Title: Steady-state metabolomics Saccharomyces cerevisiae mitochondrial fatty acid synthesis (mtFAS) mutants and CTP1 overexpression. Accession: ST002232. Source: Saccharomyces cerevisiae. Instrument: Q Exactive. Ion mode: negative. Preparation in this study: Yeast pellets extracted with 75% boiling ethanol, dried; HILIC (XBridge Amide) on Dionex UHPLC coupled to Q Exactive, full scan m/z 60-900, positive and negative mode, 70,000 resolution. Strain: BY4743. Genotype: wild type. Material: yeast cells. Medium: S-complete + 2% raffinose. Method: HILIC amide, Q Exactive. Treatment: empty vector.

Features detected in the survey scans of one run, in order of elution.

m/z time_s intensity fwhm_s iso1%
239.060 112 1.4e7 4 -
513.122 112 1.2e7 1 35
379.216 112 8.3e6 1 -
677.109 112 5.6e6 2 -
637.408 112 5.3e6 1 -
695.453 112 4.8e6 3 -
171.103 112 4.8e6 4 -
211.134 112 4.1e6 5 -
74.160 112 3.3e6 3 -
385.146 112 2.8e6 2 -
241.217 112 1.1e7 4 22
389.291 112 4.8e6 4 -
328.231 112 2.8e6 3 -
225.025 112 3.2e6 4 -
224.028 112 4.9e6 4 -
395.211 112 3.0e6 3 -
337.169 112 3.0e6 2 -
199.007 113 1.3e7 2 -
279.124 113 9.2e6 6 -
373.045 113 5.5e6 7 -
498.195 113 3.1e6 3 -
116.929 113 1.1e7 5 -
134.895 113 1.1e7 2 -
124.992 113 1.1e7 1 -
126.905 113 9.8e6 1 -
239.202 113 7.0e6 3 17
110.976 113 6.5e6 2 -
156.964 113 4.9e6 1 -
110.958 113 3.2e6 2 -
449.173 113 1.5e7 4 27
641.406 113 1.2e7 3 39
314.216 113 4.3e6 3 -
431.301 113 4.0e6 3 36
133.066 113 3.4e6 5 -
446.193 113 2.8e6 3 -
499.364 113 4.2e6 4 -
213.186 113 3.6e6 4 -
300.200 113 2.8e6 3 -
249.150 114 3.1e6 4 -
215.165 114 2.8e6 3 -
335.152 115 1.1e7 3 51
432.288 115 6.1e6 3 19
231.175 115 2.9e6 4 -
134.895 115 1.0e7 1 -
286.184 115 6.0e6 3 21
671.312 115 3.4e6 2 53
136.892 115 3.3e6 2 -
318.207 115 3.2e6 2 -
485.348 115 2.9e6 3 31
227.028 115 2.8e6 4 -
295.228 116 7.6e6 5 -
431.184 116 6.3e6 4 -
433.317 116 4.2e6 4 36
445.186 116 4.0e6 3 -
472.197 116 3.1e6 3 -
136.052 116 8.3e6 4 -
182.047 116 7.6e6 1 -
159.031 116 6.6e6 1 -
82.041 116 4.4e6 2 -
99.020 116 4.3e6 2 -
141.021 116 3.9e6 1 -
385.178 116 8.5e6 4 -
355.168 117 5.4e6 4 25
446.204 117 4.8e6 4 -
613.374 117 4.4e6 3 -
82.030 117 5.6e6 3 -
141.021 117 3.1e6 1 -
221.155 118 1.3e7 2 13
284.223 118 1.0e7 3 13
200.174 118 7.2e6 4 -
187.134 118 5.1e6 3 15
421.155 118 4.4e6 5 -
403.189 118 1.4e7 2 -
134.895 118 1.3e7 1 -
549.075 118 1.2e7 2 29
136.052 118 6.2e6 1 -
365.164 118 3.9e6 2 -
165.041 118 4.4e6 3 -
282.103 118 8.6e6 2 20
326.093 118 5.7e6 3 -
135.045 118 2.9e6 5 -
185.155 118 2.8e6 4 -
144.046 119 1.8e7 4 -
395.244 119 1.4e7 3 23
330.174 119 9.5e6 4 -
457.150 119 3.0e6 3 -
323.223 119 3.0e6 2 -
343.285 119 4.0e6 4 -
147.068 120 1.7e7 4 8
92.026 120 1.7e7 2 -
122.036 120 1.5e7 4 -
198.079 120 1.5e7 5 -
89.015 120 1.3e7 2 -
183.068 120 1.0e7 5 -
142.041 120 8.9e6 2 -
143.036 120 8.0e6 2 -
95.025 120 8.0e6 2 -
106.045 120 6.8e6 1 -
82.030 120 6.7e6 3 -
121.041 120 5.5e6 4 -
